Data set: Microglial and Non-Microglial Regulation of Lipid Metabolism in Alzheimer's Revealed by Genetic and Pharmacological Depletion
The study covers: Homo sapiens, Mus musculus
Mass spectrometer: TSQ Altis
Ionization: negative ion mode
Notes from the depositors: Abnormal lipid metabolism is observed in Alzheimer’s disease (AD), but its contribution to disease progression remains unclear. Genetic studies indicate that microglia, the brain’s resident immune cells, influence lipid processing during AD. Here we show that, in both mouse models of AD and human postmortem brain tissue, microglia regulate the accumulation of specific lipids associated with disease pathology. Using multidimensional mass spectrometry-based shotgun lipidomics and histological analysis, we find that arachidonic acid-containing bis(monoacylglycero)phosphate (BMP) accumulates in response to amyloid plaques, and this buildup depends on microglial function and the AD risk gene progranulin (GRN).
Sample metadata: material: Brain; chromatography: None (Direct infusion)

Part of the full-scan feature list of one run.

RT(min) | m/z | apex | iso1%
0.69 | 979.9 | 4.7e4 | -
0.69 | 956.4 | 4.2e4 | 96
0.71 | 614.4 | 6.5e4 | -
0.71 | 681.0 | 6.2e4 | -
0.71 | 889.2 | 6.1e4 | -
0.71 | 603.2 | 5.4e4 | -
0.71 | 653.8 | 5.0e4 | -
0.71 | 875.5 | 4.3e4 | -
0.71 | 668.2 | 4.2e4 | -
0.71 | 987.2 | 3.2e4 | -
0.72 | 659.4 | 8.9e4 | -
0.72 | 625.0 | 7.7e4 | -
0.72 | 805.6 | 7.4e4 | -
0.72 | 611.8 | 6.6e4 | -
0.72 | 721.5 | 6.5e4 | -
0.72 | 632.3 | 5.7e4 | -
0.72 | 628.6 | 5.4e4 | -
0.72 | 651.3 | 5.2e4 | -
0.72 | 871.4 | 5.1e4 | -
0.72 | 926.5 | 5.0e4 | -
0.72 | 899.3 | 4.9e4 | -
0.72 | 942.0 | 4.2e4 | -
0.72 | 974.5 | 3.9e4 | -
0.72 | 859.9 | 3.6e4 | -
0.73 | 693.9 | 6.8e4 | -
0.73 | 640.9 | 5.9e4 | -
0.75 | 936.4 | 6.7e4 | -
0.75 | 657.8 | 6.5e4 | -
0.75 | 714.9 | 5.6e4 | -
0.75 | 662.9 | 5.1e4 | -
0.76 | 702.8 | 9.4e4 | -
0.76 | 781.1 | 7.9e4 | -
0.76 | 847.6 | 7.9e4 | -
0.76 | 825.2 | 5.9e4 | -
0.76 | 627.1 | 5.5e4 | -
0.76 | 924.8 | 5.4e4 | -
0.76 | 874.8 | 4.0e4 | -
0.78 | 600.7 | 1.2e5 | -
0.78 | 892.5 | 7.5e4 | -
0.78 | 671.1 | 6.8e4 | -
0.78 | 918.3 | 5.7e4 | -
0.78 | 977.1 | 5.5e4 | 93
0.78 | 854.8 | 5.2e4 | -
0.78 | 605.4 | 4.8e4 | -
0.78 | 954.2 | 4.5e4 | -
0.78 | 947.3 | 4.2e4 | -
0.79 | 752.7 | 1.2e5 | -
0.79 | 719.2 | 9.5e4 | -
0.79 | 758.4 | 8.9e4 | -
0.79 | 914.4 | 6.6e4 | -
0.79 | 621.2 | 6.1e4 | -
0.79 | 651.7 | 5.1e4 | -
0.79 | 950.3 | 4.6e4 | 85
0.79 | 996.9 | 3.5e4 | -
0.79 | 921.7 | 3.5e4 | -
0.79 | 907.9 | 3.2e4 | -
0.79 | 978.6 | 2.9e4 | -
0.80 | 787.0 | 7.0e4 | -
0.80 | 605.9 | 6.3e4 | -
0.80 | 921.1 | 5.2e4 | -
0.80 | 665.5 | 5.0e4 | -
0.80 | 961.6 | 3.3e4 | -
0.82 | 619.5 | 8.9e4 | -
0.82 | 622.9 | 7.2e4 | -
0.82 | 900.1 | 5.6e4 | -
0.82 | 945.5 | 4.5e4 | -
0.82 | 896.9 | 4.5e4 | -
0.82 | 982.1 | 4.2e4 | -
0.82 | 912.7 | 3.7e4 | -
0.82 | 939.0 | 3.4e4 | -
0.83 | 644.8 | 7.7e4 | -
0.83 | 671.5 | 6.8e4 | -
0.83 | 706.9 | 5.8e4 | -
0.83 | 714.1 | 5.8e4 | -
0.83 | 954.7 | 5.2e4 | -
0.83 | 992.3 | 4.8e4 | -
0.83 | 968.9 | 4.2e4 | -
0.83 | 623.5 | 4.0e4 | -
0.84 | 601.8 | 8.6e4 | -
0.84 | 696.2 | 5.0e4 | -
0.84 | 652.2 | 4.7e4 | -
0.84 | 732.1 | 4.5e4 | -
0.84 | 962.8 | 4.5e4 | -
0.84 | 990.6 | 4.3e4 | -
0.84 | 997.5 | 4.2e4 | -
0.84 | 984.3 | 3.6e4 | -
0.84 | 635.5 | 3.1e4 | -
0.86 | 637.9 | 6.4e4 | -
0.86 | 616.7 | 5.2e4 | -
0.86 | 905.3 | 5.1e4 | -
0.86 | 619.9 | 5.0e4 | -
0.86 | 920.0 | 4.9e4 | -
0.86 | 953.1 | 3.4e4 | -
0.87 | 872.7 | 7.0e4 | -
0.87 | 719.6 | 6.0e4 | -
0.87 | 853.2 | 5.7e4 | -
0.87 | 704.2 | 5.4e4 | -
0.87 | 913.6 | 4.7e4 | -
0.87 | 935.9 | 4.2e4 | -
0.87 | 875.6 | 3.9e4 | -
